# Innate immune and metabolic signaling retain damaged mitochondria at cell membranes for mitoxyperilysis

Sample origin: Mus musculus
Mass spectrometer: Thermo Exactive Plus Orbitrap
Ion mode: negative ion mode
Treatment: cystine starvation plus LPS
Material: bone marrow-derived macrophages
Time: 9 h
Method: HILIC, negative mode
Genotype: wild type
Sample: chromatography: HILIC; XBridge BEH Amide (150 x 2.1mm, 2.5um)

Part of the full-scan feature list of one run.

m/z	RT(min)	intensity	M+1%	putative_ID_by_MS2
60.0166	10.88	1.6e6	-
859.5385	10.88	1.4e6	49
582.3779	10.88	1.2e6	31
861.5539	10.92	4.1e6	49	PI 36:2, C45H83O13P [M-H]-
556.3180	10.92	1.7e6	24
530.3012	11.01	8.0e6	26
788.5479	11.01	5.7e6	46
760.5170	11.01	4.1e6	43	C40H76NO10P [M-H]-
835.5362	11.01	1.3e6	47	PI 34:1, C43H81O13P [M-H]-
554.3467	11.01	1.2e6	27
480.3092	11.05	4.7e6	23
164.8394	11.05	1.4e6	-
478.2936	11.09	1.2e6	23
181.0507	11.17	4.2e6	7
251.0784	11.17	1.9e6	10
96.9220	11.17	1.9e6	-
243.1348	11.17	1.8e6	9
452.2781	11.17	1.3e6	19	LPE 16:0, C21H44NO7P [M-H]-
464.3144	11.17	1.2e6	21	C23H47NO6P-
462.2988	11.21	1.4e6	21	C23H45NO6P-
558.3337	11.25	2.2e6	28
436.2833	11.29	2.6e6	21	C21H43NO6P-
530.3012	11.38	2.4e6	26
619.2904	11.38	1.8e6	32	LPI 20:4, C29H49O12P [M-H]-
480.3092	11.46	1.5e6	22
597.3045	11.46	9.8e5	26	LPI 18:1, C27H51O12P [M-H]-
190.0543	11.50	6.3e6	6	N-acetyl-dl-methionine, C7H13NO3S [M-H]-
619.2902	11.66	9.8e5	34	LPI 20:4, C29H49O12P [M-H]-
599.3202	11.70	1.1e7	29	LPI 18:0, C27H53O12P [M-H]-
597.3045	11.74	2.9e6	31
311.1398	11.78	1.4e6	17	C18H20N2O3 [M-H]-
585.3409	11.78	9.7e5	31
261.0911	11.86	1.0e6	8	C10H17N2O4S-
135.0312	11.90	8.7e7	6
171.0079	11.90	5.0e6	4	C5H4ClN4O-
136.0282	11.90	1.0e6	4
279.0387	11.94	3.9e7	10
243.0620	11.94	7.7e6	9
134.0472	12.14	1.8e7	-
281.0543	12.14	1.0e6	12
324.0852	12.14	9.7e5	13
302.0660	12.18	3.8e8	11
326.1105	12.18	8.2e6	12
266.0892	12.18	5.8e6	9
303.0643	12.18	5.1e6	-
277.1556	12.18	4.9e6	13
305.0601	12.18	1.4e6	-
117.0193	12.26	2.6e6	-
162.0421	12.26	2.1e6	6
251.0784	12.30	1.1e6	8
89.0242	12.55	1.6e7	3
151.0261	12.59	2.3e7	5
187.0419	12.59	1.1e6	5
619.2903	12.63	1.5e6	28	LPI 20:4, C29H49O12P [M-H]-
164.8394	12.63	9.5e5	-
157.0367	12.67	1.4e7	4
218.1032	12.79	3.1e7	10	pantothenic acid, C9H17NO5 [M-H]-
599.3203	12.79	6.0e6	30	LPI 18:0, C27H53O12P [M-H]-
254.0798	12.79	1.4e6	8	C9H17NO5 [M+Cl]-
597.3046	12.83	1.5e6	30
196.0727	12.83	1.1e6	7	C8H10N3O3-
277.1555	13.00	2.9e6	14	C15H21N2O3-
137.9866	13.08	9.5e5	-
267.0731	13.16	3.2e8	11
303.0500	13.16	6.3e7	11
135.0310	13.16	5.1e6	6
268.0713	13.16	3.2e6	7
135.0310	13.36	4.1e6	-
243.1712	13.44	9.5e6	12	C12H23N2O3-
298.0697	13.44	4.2e6	9
557.3306	13.44	2.3e6	23	C25H45N6O8-
135.0311	13.52	4.8e6	-
162.8421	13.64	2.8e6	-
694.8797	13.64	1.0e6	78
174.0458	13.68	7.6e6	4
164.8365	13.68	2.3e6	-
327.1350	13.72	7.0e6	19
164.8382	13.84	4.9e6	-
166.8355	13.93	2.4e6	-
263.1398	13.97	2.8e6	14	Valylphenylalanine, C14H20N2O3 [M-H]-
293.1505	14.01	2.0e6	13
302.1509	14.01	1.5e6	16
796.9120	14.13	2.1e6	81
166.8354	14.17	8.9e6	1
203.0826	14.17	2.6e6	11	Tryptophan, C11H12N2O2 [M-H]-
261.1275	14.17	1.5e6	12
229.1555	14.21	1.2e7	10	C11H21N2O3-
164.0717	14.25	1.4e7	9
128.8922	14.25	3.4e6	10
146.8668	14.25	1.9e6	-
144.8697	14.25	1.6e6	-
132.8863	14.25	1.4e6	6
165.8372	14.25	1.3e6	-
136.8629	14.29	1.5e6	-
293.1504	14.37	2.0e6	15
263.0968	14.37	1.9e6	10
256.0591	14.37	1.9e6	7
830.9609	14.37	1.6e6	85
166.0178	14.37	1.4e6	3
164.8379	14.41	3.6e7	-
166.8354	14.41	1.4e7	-
775.9070	14.41	6.9e6	79
130.0873	14.41	6.9e6	5
134.8654	14.41	6.7e6	-
168.8321	14.41	3.4e6	3
817.9525	14.41	9.7e5	86
278.0546	14.45	3.7e6	8
108.9019	14.57	1.1e8	-
110.8990	14.57	8.3e7	-
112.8963	14.57	1.8e7	-
332.6967	14.57	1.2e7	-
258.7639	14.57	1.1e7	-
334.6939	14.57	9.7e6	-
184.8316	14.57	7.9e6	-
256.7668	14.57	7.2e6	-
182.8344	14.57	7.0e6	-
330.6994	14.57	6.3e6	-
260.7611	14.57	6.2e6	-
336.6911	14.57	3.9e6	-
482.5585	14.57	3.1e6	-
408.6263	14.57	2.8e6	-
406.6291	14.57	2.7e6	-
480.5613	14.57	2.3e6	-
186.8286	14.57	2.2e6	-
484.5558	14.57	2.0e6	-
556.4920	14.57	1.9e6	-
558.4892	14.57	1.8e6	-
410.6235	14.57	1.5e6	-
262.7583	14.57	1.4e6	-
554.4947	14.57	1.3e6	-
404.6319	14.57	1.1e6	-
560.4864	14.57	1.1e6	-
632.4225	14.57	1.1e6	-
164.8375	14.73	5.6e7	-
166.8353	14.73	1.8e7	-
132.8679	14.73	6.5e6	-
168.8321	14.73	4.3e6	-
256.0590	14.73	2.3e6	7	C8H15ClNO6-
61.9878	14.73	1.8e6	-
136.8630	14.73	1.6e6	-
165.8370	14.73	1.3e6	-
227.1399	14.73	1.0e6	11
162.8397	14.77	9.8e7	-
160.8422	14.77	8.1e7	-
282.0841	14.77	1.4e7	9
161.8423	14.77	1.2e7	-
159.8453	14.77	1.1e7	-
318.0609	14.77	8.6e6	9
163.8395	14.77	6.2e6	-
158.8468	14.77	5.0e6	-
130.0873	14.77	3.7e6	-
166.0178	14.77	2.4e6	-
775.9070	14.77	1.7e6	69
75.0084	14.77	1.6e6	-
117.0193	14.77	1.3e6	4
589.5702	14.85	1.8e6	-
502.6317	14.88	1.1e7	-
444.6735	14.88	9.0e6	-
500.6346	14.88	8.7e6	-
560.5913	14.88	8.5e6	-
504.6287	14.88	7.9e6	-
442.6764	14.88	7.5e6	-
562.5883	14.88	7.1e6	-
384.7179	14.88	6.6e6	-
386.7149	14.88	6.2e6	-
446.6705	14.88	5.9e6	-
558.5943	14.88	5.4e6	-
618.5510	14.88	4.0e6	43
506.6257	14.88	3.6e6	-
678.5076	14.88	3.5e6	-
794.4254	14.88	3.4e6	-
388.7119	14.88	3.2e6	-
440.6794	14.88	3.1e6	-
676.5107	14.88	3.0e6	42
498.6376	14.88	2.7e6	-
382.7208	14.88	2.6e6	-
792.4284	14.88	2.6e6	-
448.6674	14.88	2.3e6	-
622.5449	14.88	2.2e6	-
616.5538	14.88	2.1e6	62
680.5047	14.88	1.9e6	-
556.5971	14.88	1.7e6	-
736.4656	14.88	1.6e6	61
566.5822	14.88	1.3e6	-
734.4687	14.88	1.3e6	-
590.5685	14.88	1.3e6	-
790.4312	14.88	1.1e6	-
390.7090	14.88	1.1e6	-
674.5136	14.88	1.0e6	59
119.9469	14.88	9.2e5	-
648.5286	14.92	1.7e6	-
651.5239	14.92	9.7e5	-
330.7534	15.00	5.5e6	-
564.5853	15.00	3.7e6	-
796.4224	15.00	3.0e6	-
798.4194	15.00	1.8e6	-
332.7503	15.00	1.2e6	-
272.7946	15.04	1.9e7	-
326.7594	15.04	1.8e7	-
328.7564	15.04	1.5e7	-
324.7623	15.04	9.3e6	-
268.8005	15.08	9.3e7	-
270.7976	15.08	5.9e7	-
266.8035	15.08	5.7e7	-
150.8866	15.08	3.4e7	-
274.7916	15.08	2.5e6	-
214.8363	15.08	1.9e6	-
660.5506	15.08	1.2e6	67
659.5518	15.08	9.4e5	-
92.9279	15.11	2.9e8	-
94.9249	15.11	1.9e8	-
152.8836	15.11	3.5e7	-
96.9220	15.11	3.2e7	-
210.8422	15.11	2.5e7	-
208.8452	15.11	1.9e7	-
154.8807	15.11	1.2e7	-
212.8393	15.11	1.1e7	-
184.8864	15.11	1.0e7	-
352.8008	15.11	7.4e6	-
186.8835	15.11	5.9e6	-
410.7594	15.11	2.7e6	-
588.6294	15.11	1.8e6	-
522.6817	15.11	1.2e6	-
818.4693	15.11	1.1e6	-
820.4662	15.11	1.1e6	-
816.4722	15.11	1.0e6	-
292.8451	15.15	4.6e7	2
290.8481	15.15	3.5e7	-
350.8038	15.15	1.3e7	-
232.8895	15.15	1.2e7	-
234.8866	15.15	1.2e7	-
348.8067	15.15	7.4e6	-
318.8867	15.15	6.4e6	-
208.9308	15.15	5.8e6	-
490.7650	15.15	5.4e6	-
608.6795	15.15	4.7e6	-
296.8392	15.15	4.2e6	-
606.6826	15.15	4.2e6	-
176.9281	15.15	4.0e6	-
432.8068	15.15	3.9e6	-
492.7620	15.15	3.7e6	-
548.7231	15.15	3.7e6	-
550.7202	15.15	3.4e6	-
236.8836	15.15	3.4e6	-
610.6781	15.15	2.8e6	-
434.8038	15.15	2.6e6	-
354.7977	15.15	2.4e6	-
430.8097	15.15	2.4e6	-
488.7679	15.15	2.3e6	-
102.9567	15.15	2.3e6	-
552.7173	15.15	2.0e6	-
278.8292	15.15	1.7e6	-
210.9279	15.15	1.7e6	-
494.7590	15.15	1.7e6	-
604.6856	15.15	1.5e6	-
276.8323	15.15	1.5e6	-
546.7260	15.15	1.3e6	-
116.9725	15.19	1.3e8	2
338.9372	15.19	3.8e7	5
314.8926	15.19	2.3e7	-
316.8897	15.19	2.3e7	-
420.9401	15.19	2.3e7	8
256.9340	15.19	2.0e7	3
198.9755	15.19	1.9e7	-
396.8957	15.19	1.3e7	-
398.8927	15.19	1.2e7	-
502.9427	15.19	9.0e6	-
174.9310	15.19	8.1e6	-
504.9396	15.19	6.3e6	-
478.8984	15.19	6.1e6	-
342.9311	15.19	3.1e6	-
348.9659	15.19	2.2e6	-
206.0023	15.19	1.7e6	-
260.9279	15.19	1.5e6	-
266.9626	15.19	1.2e6	-
362.9816	15.22	5.8e7	8
444.9845	15.22	4.7e7	10
280.9784	15.22	3.6e7	6
127.0013	15.22	6.2e6	-
230.0466	15.22	5.5e6	6
200.9725	15.22	5.2e6	-
666.9503	15.22	4.0e6	-
748.9561	15.22	2.9e6	16
668.9471	15.22	2.4e6	13
830.9579	15.22	2.1e6	-
215.0327	15.22	1.6e6	-
60.0166	15.22	1.1e6	-
512.9715	15.22	1.1e6	-
526.9870	15.26	3.2e7	11
608.9906	15.26	2.2e7	14
690.9962	15.26	1.4e7	18
773.0002	15.26	6.4e6	-
373.0103	15.26	4.7e6	10
455.0132	15.26	4.1e6	13
291.0071	15.26	4.0e6	7
855.0041	15.26	3.8e6	28
537.0156	15.26	3.4e6	-
132.8678	15.26	2.9e6	-
148.0437	15.26	2.0e6	-
774.9966	15.26	1.9e6	25
209.0042	15.26	1.5e6	-
394.0527	15.26	1.3e6	-
134.8648	15.26	1.3e6	-
832.9545	15.26	1.2e6	-
171.0274	15.26	9.8e5	-
558.0595	15.26	9.7e5	-
476.0556	15.26	9.6e5	-
123.9020	15.30	4.5e6	-
89.0242	15.30	2.1e6	-
231.1348	15.30	1.1e6	-
619.0209	15.34	2.0e6	-
314.9781	15.34	1.3e6	5
867.0260	15.34	1.1e6	-
232.9751	15.37	4.4e6	6
478.9839	15.37	4.0e6	17
125.9002	15.37	2.2e6	-
125.8991	15.37	1.6e6	-
201.1244	15.37	1.0e6	-
396.9813	15.41	1.7e6	12
701.0247	15.41	1.5e6	-
826.0229	15.41	1.0e6	53
217.1192	15.49	4.3e6	-
187.1088	15.49	2.4e6	-
299.1222	15.49	2.0e6	-
269.1114	15.49	1.4e6	-
381.1254	15.49	9.9e5	-
444.0836	15.56	6.8e6	17
772.0993	15.56	1.8e6	-
201.1244	15.56	1.7e6	-
174.0302	15.56	1.4e6	-
124.0073	15.60	4.4e8	0
206.0103	15.60	1.1e8	3
370.0165	15.60	3.8e7	6
271.0037	15.60	3.8e7	3
452.0194	15.60	3.4e7	9
198.0747	15.60	2.9e7	7
534.0218	15.60	2.7e7	12
616.0272	15.60	2.4e7	15
116.0717	15.60	2.2e7	-
180.0666	15.60	2.0e7	4	Tyrosine, C9H11NO3 [M-H]-
288.0133	15.60	2.0e7	5
698.0310	15.60	1.6e7	17
125.0107	15.60	1.1e7	-
181.9660	15.60	1.1e7	-
780.0350	15.60	1.0e7	24
263.0679	15.60	7.2e6	-
362.0807	15.60	7.0e6	14
435.0098	15.60	6.6e6	-
599.0163	15.60	5.1e6	-
517.0122	15.60	4.9e6	-
681.0216	15.60	4.5e6	-
79.9570	15.60	4.2e6	-
280.0775	15.60	4.0e6	11
862.0388	15.60	4.0e6	25
262.0693	15.60	3.8e6	9
763.0258	15.60	3.7e6	-
125.0067	15.60	3.1e6	-
845.0297	15.60	2.6e6	-
427.9750	15.60	2.4e6	-
345.9719	15.60	2.4e6	-
353.0068	15.60	2.3e6	-
509.9776	15.60	2.3e6	11
183.9630	15.60	2.3e6	-
591.9813	15.60	2.2e6	-
673.9869	15.60	1.9e6	12
755.9908	15.60	1.8e6	-
427.0741	15.60	1.7e6	-
509.0768	15.60	1.6e6	-
591.0803	15.60	1.5e6	-
125.0042	15.60	1.4e6	-
530.0598	15.60	1.1e6	20
673.0847	15.60	1.0e6	23
755.0900	15.60	1.0e6	26
837.9947	15.60	1.0e6	-
593.9780	15.60	9.3e5	-
526.0861	15.63	5.1e6	13
608.0898	15.63	3.4e6	21
690.0954	15.63	2.6e6	23
448.0575	15.63	1.3e6	17
366.0546	15.63	1.1e6	20
284.0512	15.63	1.0e6	-
344.0726	15.63	9.4e5	11
181.0717	15.67	5.1e7	5	C6H14O6 [M-H]-
217.0483	15.67	1.8e6	-
60.0167	15.67	1.2e6	-
612.0650	15.67	1.0e6	26
442.0681	15.75	9.4e5	-
307.0268	15.79	3.4e6	8
196.0590	15.79	1.9e6	-
114.0559	15.79	1.3e6	-
524.0704	15.79	1.1e6	-
360.0651	15.79	1.1e6	-
172.0362	15.86	4.9e6	-
60.0166	15.86	1.8e6	-
838.0472	15.94	1.4e6	32
879.5501	15.94	9.4e5	-
633.0365	15.98	1.0e8	17
715.0404	15.98	7.8e7	19
797.0443	15.98	2.5e7	23
879.0481	15.98	1.2e7	25
